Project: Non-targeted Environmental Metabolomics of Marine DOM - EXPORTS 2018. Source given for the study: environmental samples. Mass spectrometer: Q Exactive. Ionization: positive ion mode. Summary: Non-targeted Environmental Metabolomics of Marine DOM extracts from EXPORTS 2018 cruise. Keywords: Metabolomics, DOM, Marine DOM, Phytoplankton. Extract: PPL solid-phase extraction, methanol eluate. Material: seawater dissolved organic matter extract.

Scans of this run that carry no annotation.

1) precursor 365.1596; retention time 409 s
strong (>30%): 365.1575
medium (5-30%): 171.1170 199.1118 213.1272 227.1077 241.1228 255.1381 259.1331 273.1123 273.1468 283.1689 287.1279 287.1629 301.1429 301.1788 305.1378 319.1531 329.1751 330.1772 347.1487 347.1856 348.1872

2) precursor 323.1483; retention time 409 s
strong (>30%): 323.1470
medium (5-30%): 119.0855 133.1012 159.1174 161.0965 171.1167 175.1119 185.1328 199.1120 203.1068 217.1229 231.1380 235.1308 245.1171 259.1335 259.1701 263.1278 265.1044 277.1433 287.1640 305.1380 305.1750

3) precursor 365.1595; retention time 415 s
strong (>30%): 365.1571
medium (5-30%): 157.1016 171.1168 199.1114 203.1070 213.1277 217.1220 231.1383 241.1217 245.1171 259.1337 287.1280 301.1436 301.1796 305.1376 319.1543 329.1379 329.1754 333.1324 347.1519 347.1797 348.1881

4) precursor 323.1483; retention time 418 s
strong (>30%): 323.1468
medium (5-30%): 123.0424 123.0803 159.1174 171.1167 175.1115 177.0902 203.1069 217.1219 227.1078 231.1384 235.1310 245.1179 259.1332 263.1277 265.1048 277.1429 287.1276 287.1636 291.1226 305.1383 305.1746

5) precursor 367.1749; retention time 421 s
strong (>30%): 237.1098 349.1646 367.1790
medium (5-30%): 123.0418 145.1014 171.1169 179.0694 187.1118 225.1286 229.1223 233.1168 243.1384 271.1333 289.1438 303.1596 304.1623 307.1537 317.1378 321.1692 331.1538 332.1566 350.1662

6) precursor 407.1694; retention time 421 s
strong (>30%): 407.1677
medium (5-30%): 119.0856 123.0803 157.1013 241.1223 255.1369 269.1540 283.1327 283.1682 287.1284 297.1488 315.1602 325.1805 329.1391 343.1545 343.1914 361.1642 371.1476 371.1844 375.1427 389.1520 389.2036

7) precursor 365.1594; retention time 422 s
strong (>30%): 365.1574
medium (5-30%): 119.0856 157.1013 171.1172 199.1127 213.1276 227.1069 241.1229 245.1177 269.1189 273.1491 287.1281 287.1642 301.1437 301.1803 305.1386 319.1544 329.1384 329.1749 333.1299 347.1493 347.1867

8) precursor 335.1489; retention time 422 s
strong (>30%): 335.1470
medium (5-30%): 97.0648 171.1162 173.1325 185.1321 187.1113 197.1326 211.1122 215.1068 229.1225 243.1390 257.1176 257.1541 271.1335 271.1692 275.1277 289.1433 289.1794 299.1642 317.1381 317.1747 318.1765

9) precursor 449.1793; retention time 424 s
strong (>30%): 449.1797
medium (5-30%): 95.0857 97.0649 123.0804 145.1013 157.1014 371.1493 413.1978 417.1551 431.2104
weak (<5%): 107.0854 135.0804 137.0961 165.0911 183.1164 191.1071 199.1131 203.1065 241.1232 367.1919 371.1888 432.2065

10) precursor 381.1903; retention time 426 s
strong (>30%): 209.0789 303.1589 317.1751 381.1881
medium (5-30%): 133.1012 145.1012 177.0906 179.1047 201.0910 223.0944 243.1383 257.1522 285.1487 299.1640 303.1236 321.1687 335.1859 345.1660 346.1725 349.1285 363.1806 364.1831

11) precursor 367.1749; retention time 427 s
strong (>30%): 123.0421 237.1100 243.1384 289.1451 349.1647 367.1794
medium (5-30%): 133.1013 137.0582 159.1170 161.0964 179.0683 187.1122 201.1273 229.1227 261.1484 271.1331 303.1594 307.1531 317.1379 331.1538 332.1581 350.1685

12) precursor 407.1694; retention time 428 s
strong (>30%): 407.1674
medium (5-30%): 95.0856 123.0805 161.0965 199.1111 241.1229 255.1385 269.1536 283.1347 283.1699 287.1293 297.1489 311.1647 325.1812 329.1388 329.1773 343.1531 343.1910 371.1850 375.1423 389.1580 389.1969

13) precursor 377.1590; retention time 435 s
strong (>30%): 377.1573
medium (5-30%): 97.0650 145.1015 171.1166 183.1169 187.1116 225.1275 229.1225 257.1533 271.1330 281.1548 285.1488 299.1282 299.1645 313.1436 313.1794 317.1392 331.1526 331.1906 341.1758 359.1456 359.1869

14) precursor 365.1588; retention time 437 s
strong (>30%): 365.1567
medium (5-30%): 123.0804 157.1012 159.1169 171.1170 173.1327 199.1118 203.1065 217.1219 227.1066 245.1175 259.1327 269.1535 273.1487 287.1281 287.1642 301.1429 301.1799 319.1543 329.1743 347.1480 347.1858

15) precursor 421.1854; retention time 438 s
strong (>30%): 421.1892
medium (5-30%): 97.0650 107.0855 133.1009 163.0761 175.1122 177.0915 237.1282 283.1699 297.1493 315.1606 325.1436 325.1806 339.1595 343.1541 357.2063 361.1631 375.1804 385.1608 389.1598 403.1693 403.2166

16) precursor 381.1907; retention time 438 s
strong (>30%): 209.0783 364.1839 381.1883
medium (5-30%): 107.0856 123.0421 123.0804 193.0844 201.0906 237.1106 243.1380 271.1332 285.1483 289.1436 299.1640 303.1591 317.1730 318.1782 321.1697 331.1553 346.1733 349.1268 363.1822

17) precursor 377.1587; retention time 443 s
strong (>30%): 377.1572
medium (5-30%): 97.0649 123.0804 157.1019 163.0753 197.0960 225.1275 253.1221 267.1386 271.1333 271.1691 295.1695 299.1272 299.1651 313.1798 317.1384 331.1526 331.1916 341.1740 345.1317 359.1469 359.1859

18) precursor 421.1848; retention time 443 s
strong (>30%): 421.1887
medium (5-30%): 95.0857 97.0647 107.0857 121.1010 123.0801 131.0855 133.1010 157.1012 255.1382 269.1537 297.1482 315.1602 325.1420 343.1555 361.1633 375.1796 385.1609 385.2043 386.2062 403.1732 403.2175

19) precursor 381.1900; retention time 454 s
strong (>30%): 381.1935
medium (5-30%): 99.0443 123.0421 123.0803 147.0807 159.1168 161.0960 193.0838 195.0993 201.0906 205.1223 209.0779 215.1431 243.1376 285.1480 303.1591 331.1541 345.1707 346.1729 349.1281 363.1788 364.1830

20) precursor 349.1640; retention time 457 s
strong (>30%): 349.1626
medium (5-30%): 121.1013 123.0803 133.1012 135.0802 171.1169 197.1324 225.1273 229.1222 243.1385 257.1527 271.1324 285.1484 285.1848 289.1430 299.1273 303.1586 313.1431 313.1801 317.1389 331.1537 331.1908

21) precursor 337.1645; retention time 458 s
strong (>30%): 319.1536 337.1624
medium (5-30%): 123.0804 147.1168 159.1167 171.1169 175.1116 193.0849 213.1273 217.1220 231.1376 241.1221 245.1545 249.1477 259.1324 273.1482 277.1428 279.1205 291.1584 301.1436 301.1800 319.1899

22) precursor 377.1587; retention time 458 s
strong (>30%): 377.1558
medium (5-30%): 97.0646 123.0801 135.0802 157.1011 175.0747 197.1322 199.1115 211.1118 225.1273 271.1690 281.1527 285.1474 295.1686 299.1633 313.1438 313.1790 317.1366 331.1885 341.1751 359.1471 359.1864

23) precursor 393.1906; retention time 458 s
strong (>30%): 97.0650 119.0857 123.0803 173.0963 199.1119 213.1275 229.1224 241.1227 255.1381 269.1527 283.1324 287.1635 297.1477 301.1441 311.1650 315.1600 329.1752 343.1544 357.1696 361.1642 375.1823 376.1822

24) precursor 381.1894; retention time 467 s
strong (>30%): 193.0833 209.0786 381.1859
medium (5-30%): 93.0699 97.0649 107.0854 123.0419 123.0806 171.1168 179.1058 195.0994 237.1106 275.1641 285.1479 289.1432 303.1589 321.1685 331.1530 345.1691 346.1735 363.1792 364.1843

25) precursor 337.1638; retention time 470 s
strong (>30%): 337.1625
medium (5-30%): 107.0856 123.0803 163.0737 171.1167 185.1325 189.1273 203.1062 213.1277 217.1225 231.1374 235.1320 245.1537 259.1336 273.1487 277.1427 279.1198 291.1588 301.1428 305.1371 319.1533 319.1897

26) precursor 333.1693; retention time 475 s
strong (>30%): 333.1678
medium (5-30%): 95.0855 97.0650 107.0856 157.1010 159.1167 171.1174 175.1120 185.0965 185.1317 213.1275 227.1060 227.1428 241.1586 255.1378 269.1535 273.1489 287.1638 297.1487 315.1206 315.1588 315.1950

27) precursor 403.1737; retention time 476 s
strong (>30%): 403.1721
medium (5-30%): 97.0646 123.0414 123.0802 137.0580 255.1195 359.1810 367.1908 385.1628
weak (<5%): 95.0855 109.0647 119.0852 135.0801 149.0950 197.0792 311.1989 321.1834 325.1415 343.1918 362.1646 371.1514 385.2039

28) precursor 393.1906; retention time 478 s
strong (>30%): 393.1939
medium (5-30%): 95.0855 107.0857 121.1012 123.0801 171.1170 199.1115 203.1069 209.1325 255.1380 269.1526 297.1482 301.1435 301.1786 315.1602 325.1434 329.1746 333.1704 347.1855 375.1815 375.2198 376.1823

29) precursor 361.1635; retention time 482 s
strong (>30%): 361.1625
medium (5-30%): 95.0855 97.0649 107.0854 119.0855 123.0417 123.0806 137.0965 197.1317 227.1428 241.1226 255.1383 269.1530 283.1329 297.1491 297.1855 301.1432 315.1582 315.1949 325.1797 343.1528 343.1911

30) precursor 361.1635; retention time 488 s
strong (>30%): 361.1623
medium (5-30%): 95.0855 97.0648 119.0856 145.1015 209.1322 213.1277 227.1073 227.1433 241.1229 241.1588 255.1388 269.1534 283.1360 287.1648 297.1842 301.1440 315.1593 325.1803 329.1380 343.1527 343.1915

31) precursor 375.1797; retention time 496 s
strong (>30%): 375.1779
medium (5-30%): 95.0856 97.0648 109.0647 119.0856 121.1011 123.0418 123.0805 157.1013 173.0963 229.1241 251.1431 269.1530 283.1690 297.1482 311.1638 311.1994 315.1587 329.1735 357.1689 357.2057
weak (<5%): 199.1103

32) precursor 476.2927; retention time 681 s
strong (>30%): 291.0780 347.1408 403.2033 459.2658

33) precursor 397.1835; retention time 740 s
strong (>30%): 123.0416 209.0785 237.1098 397.1802
medium (5-30%): 121.0623 137.0571 177.0886 179.0682 181.0837 193.0837 195.1000 207.0990 211.0925 223.0946 239.0874 249.1084 267.1202 323.1447
weak (<5%): 235.1290 265.1027 365.1547 379.3116

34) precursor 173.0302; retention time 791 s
strong (>30%): 122.0192 150.0142
medium (5-30%): 99.0033 132.0035 149.9404
weak (<5%): 90.9033 97.0077 131.9297 145.0351 173.0302
